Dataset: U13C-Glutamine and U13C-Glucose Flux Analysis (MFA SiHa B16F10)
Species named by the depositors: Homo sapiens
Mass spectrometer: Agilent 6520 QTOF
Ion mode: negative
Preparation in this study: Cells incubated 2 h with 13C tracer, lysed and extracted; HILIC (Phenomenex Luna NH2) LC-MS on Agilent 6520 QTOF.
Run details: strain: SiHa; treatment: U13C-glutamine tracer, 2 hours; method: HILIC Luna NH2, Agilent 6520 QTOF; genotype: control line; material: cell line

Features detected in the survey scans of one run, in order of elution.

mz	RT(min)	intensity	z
498.268	3.27	1.2e3	-
786.527	3.27	1.2e3	1
359.119	3.27	1.2e3	-
183.013	3.27	9.8e2	-
473.096	3.27	9.7e2	-
734.537	3.29	2.5e3	-
493.340	3.29	1.9e3	1
452.277	3.29	1.8e3	1
666.447	3.29	1.2e3	-
413.131	3.29	1.2e3	-
247.053	3.29	1.1e3	-
388.152	3.29	1.0e3	-
749.548	3.30	2.1e3	-
280.981	3.30	1.5e3	-
399.116	3.32	2.8e3	-
148.991	3.32	1.9e3	-
341.124	3.34	1.8e3	-
848.552	3.34	1.7e3	-
557.171	3.34	1.5e3	-
298.989	3.34	1.3e3	-
237.115	3.35	2.2e3	-
282.034	3.35	1.7e3	-
838.543	3.35	1.5e3	-
251.132	3.35	1.4e3	-
559.186	3.35	1.0e3	-
216.037	3.37	3.0e3	-
912.575	3.37	2.2e3	1
289.060	3.37	1.9e3	-
823.543	3.37	1.8e3	1
546.171	3.37	1.3e3	-
338.115	3.37	9.6e2	-
373.136	3.39	1.6e3	-
849.555	3.39	1.1e3	-
750.543	3.39	9.9e2	-
771.520	3.40	2.8e3	-
862.561	3.40	2.8e3	1
717.475	3.40	1.1e3	-
797.534	3.42	2.5e3	1
388.252	3.42	2.3e3	-
400.130	3.42	1.1e3	-
187.040	3.42	9.9e2	-
549.182	3.44	1.1e3	-
813.543	3.44	9.8e2	-
776.542	3.45	9.7e2	-
743.489	3.45	9.6e2	-
766.539	3.45	9.4e2	-
738.521	3.47	1.6e3	-
642.486	3.47	1.6e3	-
309.100	3.47	1.5e3	-
849.567	3.47	9.8e2	-
341.128	3.49	1.8e3	-
812.540	3.49	1.5e3	-
400.127	3.49	1.2e3	-
914.573	3.49	1.0e3	-
793.512	3.49	1.0e3	-
521.338	3.49	9.7e2	-
799.547	3.50	3.1e3	-
769.504	3.50	2.4e3	1
383.344	3.50	2.1e3	-
463.094	3.50	1.3e3	-
883.635	3.50	1.2e3	-
218.045	3.52	1.2e3	-
441.133	3.52	1.1e3	-
224.092	3.54	1.6e3	-
355.276	3.54	1.2e3	-
298.073	3.55	1.5e3	-
638.450	3.55	1.5e3	-
739.526	3.55	1.3e3	-
355.270	3.55	1.2e3	-
425.363	3.55	1.1e3	-
411.360	3.55	1.1e3	-
279.089	3.55	1.0e3	-
166.050	3.55	9.6e2	-
792.538	3.55	9.3e2	-
617.473	3.57	2.8e3	1
401.130	3.57	2.7e3	1
283.108	3.57	2.7e3	-
825.551	3.57	1.1e3	-
693.466	3.57	1.1e3	-
313.235	3.57	9.4e2	-
210.088	3.59	1.8e3	-
499.362	3.59	1.3e3	1
692.464	3.59	1.1e3	-
118.980	3.59	1.1e3	-
814.532	3.59	9.6e2	-
737.527	3.60	2.7e3	-
195.069	3.60	1.9e3	-
333.278	3.60	1.7e3	-
397.338	3.60	1.6e3	1
61.989	3.60	1.6e3	-
701.557	3.60	1.1e3	-
205.052	3.60	1.1e3	-
121.034	3.60	1.1e3	-
766.526	3.60	9.7e2	-
146.027	3.62	1.9e3	-
337.311	3.62	1.5e3	-
511.324	3.62	1.4e3	-
759.533	3.62	1.2e3	-
201.023	3.62	1.0e3	-
733.507	3.64	1.5e3	-
